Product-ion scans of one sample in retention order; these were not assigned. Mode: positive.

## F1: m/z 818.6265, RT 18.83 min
[183.9955,100.00] [760.6050,44.56] [780.6786,37.82] [759.6078,13.22] [801.1532,3.95] [532.3112,3.84] [781.6212,3.46] [635.6183,3.12] [789.9257,2.01]

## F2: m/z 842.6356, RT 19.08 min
[659.5008,100.00] [146.9819,40.60] [184.0732,40.19] [637.5170,21.94] [783.4917,10.93] [513.2308,4.49] [426.2943,3.49] [200.7735,3.28] [383.8686,3.20] [581.1551,3.18] [364.3055,3.15] [390.6880,3.06] [444.2451,2.88] [833.2010,2.86] [726.7033,2.82] [225.0459,2.74] [716.6089,2.70] [202.9633,2.64] [104.0274,2.63] [239.9293,2.53]

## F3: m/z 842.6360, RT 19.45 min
[784.6735,100.00] [783.6157,65.53] [782.7744,13.79] [184.0933,11.44] [659.6548,3.11] [806.7134,2.44]

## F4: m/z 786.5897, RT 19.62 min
[184.0437,100.00] [185.0267,25.51] [186.0109,9.72] [743.4031,7.78] [662.4720,3.48]

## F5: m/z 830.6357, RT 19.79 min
[184.0732,100.00] [647.5626,95.90] [647.4379,66.26] [146.9818,33.94] [445.2685,24.77] [771.5597,19.43] [646.5557,16.81] [185.0761,7.98] [104.1064,6.47] [684.4382,5.98] [731.4708,5.88] [102.0083,5.08] [388.2272,4.96] [224.1372,4.71] [333.1660,4.68] [209.9223,4.65] [419.7956,4.46] [270.8419,4.36]

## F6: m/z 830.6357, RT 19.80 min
[771.5573,100.00] [647.4912,29.49] [772.6156,26.66] [504.3345,17.13] [770.7444,10.53] [790.6413,5.06] [794.5916,4.75] [184.1212,3.95] [526.4258,2.80] [795.6721,2.59] [812.5784,2.57]

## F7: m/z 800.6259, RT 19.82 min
[184.0366,100.00] [741.5878,27.20] [185.0364,24.52] [742.5750,20.31] [185.9952,10.14] [770.9521,8.80] [464.3708,8.76] [462.3300,7.83] [676.5529,7.81] [782.6436,6.14] [771.5952,5.39] [740.9155,4.87] [617.5467,3.85] [757.6244,3.79] [502.3138,3.58] [492.3959,2.71] [490.4129,2.63] [508.4063,2.53] [601.6780,2.01]

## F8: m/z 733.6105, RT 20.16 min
[184.0285,100.00] [185.0287,16.11] [714.6091,14.93] [715.6887,3.28]

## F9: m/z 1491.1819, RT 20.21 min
[943.6227,100.00] [760.5812,84.96] [731.5659,55.08] [944.5814,14.47] [761.5206,10.71] [774.5854,9.59] [732.5347,8.25] [745.6486,3.16] [713.5697,2.06]

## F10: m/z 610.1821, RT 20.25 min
[355.0703,100.00] [221.0846,33.86] [281.0514,23.49] [285.0098,16.74] [400.9851,16.70] [266.9993,15.83] [149.0450,12.61] [415.0371,10.51] [299.0621,10.28] [147.0658,6.81] [239.0951,6.72] [326.9662,3.85] [418.9952,3.16] [344.9770,2.82] [489.0560,2.13]

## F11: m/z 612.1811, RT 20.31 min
[357.0675,100.00] [355.0701,63.38] [221.0843,39.48] [356.0705,38.06] [281.0511,20.48] [402.9825,18.70] [149.0448,18.16] [283.0483,17.30] [223.0810,16.98] [285.0097,15.26] [266.9990,13.95] [417.0348,13.45] [287.0068,11.09] [222.0847,10.43] [147.0656,10.27] [268.9963,9.81] [282.0514,8.04] [299.0616,8.02] [239.0948,8.00] [301.0588,6.87] [401.9846,6.85] [400.9839,5.89] [267.9999,5.62] [286.0095,5.61] [300.0619,4.20] [420.9932,3.92] [415.0356,3.85] [416.0365,3.76]

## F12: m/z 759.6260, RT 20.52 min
[184.0798,100.00] [185.0497,17.31] [740.6946,12.52] [741.6617,5.39] [186.0696,2.53]

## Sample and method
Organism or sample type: Homo sapiens
Study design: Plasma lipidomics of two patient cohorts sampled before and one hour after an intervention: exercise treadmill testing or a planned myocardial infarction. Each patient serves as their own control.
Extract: modified Folch chloroform/methanol
Method: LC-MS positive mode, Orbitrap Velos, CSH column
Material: plasma
Title: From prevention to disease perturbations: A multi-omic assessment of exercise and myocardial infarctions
